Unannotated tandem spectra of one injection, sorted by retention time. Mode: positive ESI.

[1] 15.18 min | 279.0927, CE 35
279.093:100 251.298:4 219.057:25 160.843:3 149.024:16 88.081:3 70.086:3

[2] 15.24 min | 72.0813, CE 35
72.081:100

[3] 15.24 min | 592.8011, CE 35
446.846:19 128.954:100

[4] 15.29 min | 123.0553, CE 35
123.055:100 95.086:16 91.020:8 81.070:38

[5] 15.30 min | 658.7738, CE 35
128.954:100 91.234:5

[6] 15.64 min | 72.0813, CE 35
72.081:100

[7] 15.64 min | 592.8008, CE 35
446.847:20 340.882:5 128.954:100

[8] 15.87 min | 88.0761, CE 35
88.076:100 73.927:1 70.066:25

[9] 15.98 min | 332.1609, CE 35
307.968:86 244.133:100 216.140:85 165.126:89 71.929:70 53.083:64

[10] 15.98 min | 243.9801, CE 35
228.170:98 157.802:93 148.098:100 108.982:97 108.014:86

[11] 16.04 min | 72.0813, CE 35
72.081:100

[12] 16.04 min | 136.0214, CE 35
136.021:100 112.076:4

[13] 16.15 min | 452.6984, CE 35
176.875:100 119.373:5 80.154:5 66.786:4 64.250:4

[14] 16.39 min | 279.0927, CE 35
279.093:100 276.999:5 255.985:5 219.057:32 175.885:5 149.024:18 81.936:5

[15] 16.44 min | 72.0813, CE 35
72.081:100

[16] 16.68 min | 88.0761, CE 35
88.076:100 81.105:1 70.066:28

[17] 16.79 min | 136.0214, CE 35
136.022:100 91.055:3

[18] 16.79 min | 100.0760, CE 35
100.076:100 72.045:3 60.760:3 54.645:2 54.303:2 53.541:2

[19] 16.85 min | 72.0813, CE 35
72.081:100

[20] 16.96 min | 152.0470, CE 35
152.047:100 91.235:6 90.333:5 78.504:6 59.074:16 58.066:9

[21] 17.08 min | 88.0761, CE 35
88.076:100 70.066:25

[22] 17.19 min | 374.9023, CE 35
307.286:100 271.735:100 252.128:95 61.994:67 61.930:80

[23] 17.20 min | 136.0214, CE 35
136.022:100 124.032:3 51.984:2

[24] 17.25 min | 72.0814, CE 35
72.081:100 72.045:1

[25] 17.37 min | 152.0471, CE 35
152.047:100 59.074:17 58.066:16

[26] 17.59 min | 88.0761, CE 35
88.076:100 70.066:21

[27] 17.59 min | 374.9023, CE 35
365.221:68 338.882:100 256.323:59 190.788:69 188.838:74 96.069:56 72.066:52

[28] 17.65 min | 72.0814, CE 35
72.081:100 72.045:2

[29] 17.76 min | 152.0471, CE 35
152.047:100 63.017:6 59.074:10 58.066:14

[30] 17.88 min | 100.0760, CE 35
100.076:100 66.263:3 61.042:3 60.491:3 59.802:3

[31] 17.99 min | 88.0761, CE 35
88.076:100 81.886:1 70.066:24

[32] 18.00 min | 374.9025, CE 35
338.881:100 251.011:60 184.041:71 139.876:74 139.117:60 65.002:52 50.958:56

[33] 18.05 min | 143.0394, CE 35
143.040:88 120.024:100 102.013:7 97.008:14

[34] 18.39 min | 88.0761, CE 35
88.076:100 70.066:23

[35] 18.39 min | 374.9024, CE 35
338.882:100 127.060:50 72.976:48 61.019:42

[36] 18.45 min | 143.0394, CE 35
143.040:75 120.024:100 102.013:6 97.008:12

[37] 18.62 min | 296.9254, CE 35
296.927:24 278.915:100 260.906:13 103.856:6 52.055:5

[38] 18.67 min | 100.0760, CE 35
100.076:100 58.030:4 56.993:2

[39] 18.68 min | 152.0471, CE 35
152.047:100 96.999:5 85.989:5 59.074:17 58.066:13

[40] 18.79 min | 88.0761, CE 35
88.076:100 70.066:24

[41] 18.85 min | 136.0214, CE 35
136.022:100 116.353:4 88.146:3 75.607:3 73.322:3 68.658:3 63.445:3 53.289:3

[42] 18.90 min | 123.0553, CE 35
123.055:100 81.071:38 80.050:12 77.020:11 72.082:13 72.007:12

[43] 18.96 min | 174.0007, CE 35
174.002:100 166.828:75 142.116:87 86.005:82

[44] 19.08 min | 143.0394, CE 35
143.039:81 120.024:100 102.013:7 97.008:16

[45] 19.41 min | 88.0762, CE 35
88.076:100 70.066:25 69.942:1

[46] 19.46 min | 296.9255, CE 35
296.927:21 278.915:100 78.990:7 73.038:6

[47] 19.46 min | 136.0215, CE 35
136.022:100 125.842:3 118.914:3 80.020:3

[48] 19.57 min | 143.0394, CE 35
143.040:69 120.024:100 102.013:6 97.008:14

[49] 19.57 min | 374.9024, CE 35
348.308:32 338.882:100 304.186:40 280.035:29 240.125:37 145.820:29 133.889:30 98.004:28

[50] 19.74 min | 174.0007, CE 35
174.001:100 169.460:48 155.991:53 128.392:48 78.213:43 76.663:44 69.933:38

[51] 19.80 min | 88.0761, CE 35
88.076:100 75.988:1 70.066:24

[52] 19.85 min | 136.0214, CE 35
136.022:100 79.921:3 78.110:3

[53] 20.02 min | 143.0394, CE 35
143.040:77 120.024:100 102.013:4 97.008:11

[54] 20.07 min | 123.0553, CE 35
123.056:100 81.070:53

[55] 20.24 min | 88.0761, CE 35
88.076:100 70.066:23

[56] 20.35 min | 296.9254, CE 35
296.926:31 278.915:100 212.231:9 84.241:8 55.716:7 51.234:7

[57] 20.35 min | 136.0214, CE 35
136.022:100 84.972:3 70.960:3

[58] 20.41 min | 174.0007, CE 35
174.001:100 121.671:43 118.280:44 96.720:46 90.788:41 84.986:44 84.059:40 66.475:41 57.443:43

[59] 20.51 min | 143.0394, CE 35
143.040:79 120.024:100 102.013:6 97.008:15

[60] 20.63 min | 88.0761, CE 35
88.076:100 70.066:31 63.061:2 53.972:1

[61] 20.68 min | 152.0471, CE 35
152.047:100 71.949:5 59.074:16 58.066:16

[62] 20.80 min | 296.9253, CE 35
296.926:36 278.916:100 260.905:10 125.026:9 118.054:7 112.949:8 50.961:7

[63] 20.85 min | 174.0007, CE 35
174.001:100 52.383:26 51.010:19

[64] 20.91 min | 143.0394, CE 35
143.040:78 120.024:100 102.013:6 97.008:16

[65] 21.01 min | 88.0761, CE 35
88.076:100 72.999:1 70.066:26

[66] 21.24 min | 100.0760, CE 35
100.076:100 76.094:3 72.045:4 52.003:3

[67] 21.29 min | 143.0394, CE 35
143.040:80 120.024:100 102.013:7 97.008:17

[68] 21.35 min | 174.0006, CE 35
174.001:100 158.697:29 152.314:25 140.536:24 119.957:22 115.243:24 109.337:22 94.699:24 84.239:26 51.435:22

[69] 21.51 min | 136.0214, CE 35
136.021:100 62.020:3

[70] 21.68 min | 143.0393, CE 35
143.040:68 120.024:100 102.013:8 97.008:13

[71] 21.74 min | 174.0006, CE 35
174.001:100 100.116:27 52.608:27

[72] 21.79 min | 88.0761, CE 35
88.076:100 70.066:31 64.951:1

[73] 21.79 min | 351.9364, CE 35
277.355:85 219.021:100 128.187:92 107.357:76 91.237:96 82.174:82 75.799:98 68.930:84 59.487:78

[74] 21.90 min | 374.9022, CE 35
338.882:86 123.585:81 91.234:100 68.048:84 50.578:59

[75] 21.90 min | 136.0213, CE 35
136.112:3 136.076:6 136.062:22 136.021:100

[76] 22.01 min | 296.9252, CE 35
296.926:40 278.916:100 70.104:7 68.040:7

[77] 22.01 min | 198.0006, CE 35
198.001:100 175.986:6 174.985:93 152.107:10 81.885:6 67.890:6 64.924:5

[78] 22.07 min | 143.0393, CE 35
143.040:79 120.024:100 102.013:4 97.008:13

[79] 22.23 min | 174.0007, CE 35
174.002:100 161.564:17 112.245:20 91.830:19 91.653:19 77.760:15 70.576:18 54.678:16

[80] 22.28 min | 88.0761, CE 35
88.076:100 70.066:24

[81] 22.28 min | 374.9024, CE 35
278.797:100 228.221:97 56.995:71 54.055:66

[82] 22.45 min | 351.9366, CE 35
326.196:82 316.895:100 143.166:81 131.162:72 120.907:72 77.094:80 71.043:65 63.058:64

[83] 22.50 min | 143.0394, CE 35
143.039:76 120.024:100 102.013:8 97.008:20

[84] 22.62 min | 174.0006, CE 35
174.001:100 156.971:19 116.100:19 104.107:22 73.020:17

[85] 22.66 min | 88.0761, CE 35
88.076:100 70.066:22

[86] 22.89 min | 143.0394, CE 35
143.039:65 124.877:4 120.024:100 102.013:5 97.008:13

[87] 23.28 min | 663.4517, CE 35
495.266:100 439.203:84 383.141:36 327.077:13 55.030:5

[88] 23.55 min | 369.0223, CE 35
369.023:100 324.324:15 316.007:11 313.993:5 274.982:12 272.966:5 255.972:15 232.956:5 214.945:17 196.935:11 166.188:3 154.078:47 141.064:2 137.906:6

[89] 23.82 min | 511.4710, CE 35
139.910:94 104.916:77 94.085:76 88.989:100

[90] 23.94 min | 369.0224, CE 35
369.023:100 324.326:6 316.009:10 313.992:5 292.993:2 274.981:14 272.966:6 255.972:13 232.956:6 214.945:14 196.934:8 154.078:48 137.906:8 136.899:3

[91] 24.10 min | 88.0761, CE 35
88.076:100 70.066:28

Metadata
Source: Mus musculus
Acquired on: Thermo Q Exactive Orbitrap
Material: placenta
Genotype: wild type
Method: HILIC, polarity switching, 13C-glucose tracing
Sample: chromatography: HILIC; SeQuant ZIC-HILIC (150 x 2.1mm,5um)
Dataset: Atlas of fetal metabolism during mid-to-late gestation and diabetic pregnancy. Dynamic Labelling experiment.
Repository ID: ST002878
